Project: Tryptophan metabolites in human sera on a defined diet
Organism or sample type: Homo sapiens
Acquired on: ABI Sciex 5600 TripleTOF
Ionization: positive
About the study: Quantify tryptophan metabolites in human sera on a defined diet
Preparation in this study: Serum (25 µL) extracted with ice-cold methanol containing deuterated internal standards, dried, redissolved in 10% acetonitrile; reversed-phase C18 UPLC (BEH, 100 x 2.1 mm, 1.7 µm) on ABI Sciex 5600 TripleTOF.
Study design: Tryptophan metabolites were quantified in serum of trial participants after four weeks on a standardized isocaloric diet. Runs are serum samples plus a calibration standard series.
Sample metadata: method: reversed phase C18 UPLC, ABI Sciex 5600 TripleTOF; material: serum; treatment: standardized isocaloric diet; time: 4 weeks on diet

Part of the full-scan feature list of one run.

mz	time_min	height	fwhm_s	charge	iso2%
309.203	19.05	7.4e1	18	-	-
235.159	19.05	7.0e1	28	-	-
171.098	19.05	6.8e1	51	-	-
209.177	19.09	1.1e3	14	1	-
431.438	19.09	9.4e2	11	1	-
221.200	19.09	7.6e2	11	-	-
266.204	19.09	7.4e2	11	1	-
362.347	19.09	7.0e2	11	-	-
244.218	19.09	6.3e2	11	1	-
208.192	19.09	6.1e2	11	-	-
211.192	19.09	5.8e2	16	-	-
191.163	19.09	5.3e2	11	-	-
173.150	19.09	5.1e2	11	-	-
406.343	19.09	4.6e2	11	-	-
193.179	19.09	4.2e2	16	-	-
198.206	19.09	3.8e2	14	-	-
377.790	19.09	3.4e2	16	2	-
429.425	19.09	3.2e2	30	-	-
222.205	19.09	2.8e2	11	-	-
175.166	19.09	2.4e2	16	-	-
163.165	19.09	2.0e2	14	-	-
223.193	19.09	2.0e2	41	-	-
341.740	19.09	1.7e2	18	-	-
317.144	19.09	1.4e2	16	-	-
181.178	19.09	1.3e2	21	-	-
149.147	19.09	8.3e1	30	-	-
224.190	19.09	8.2e1	14	-	-
111.091	19.09	5.9e1	28	-	-
424.335	19.13	4.7e2	14	1	-
377.787	19.13	3.1e2	25	2	-
296.331	19.13	1.3e2	14	-	-
316.255	19.13	1.0e2	16	-	-
327.218	19.13	9.7e1	18	-	-
369.239	19.17	1.1e2	16	-	-
214.205	19.17	1.1e2	34	-	-
179.162	19.17	7.3e1	9	-	-
291.191	19.17	6.0e1	23	-	-
144.011	19.21	2.1e2	25	-	-
84.966	19.24	5.2e2	30	-	-
261.160	19.24	1.6e2	23	-	-
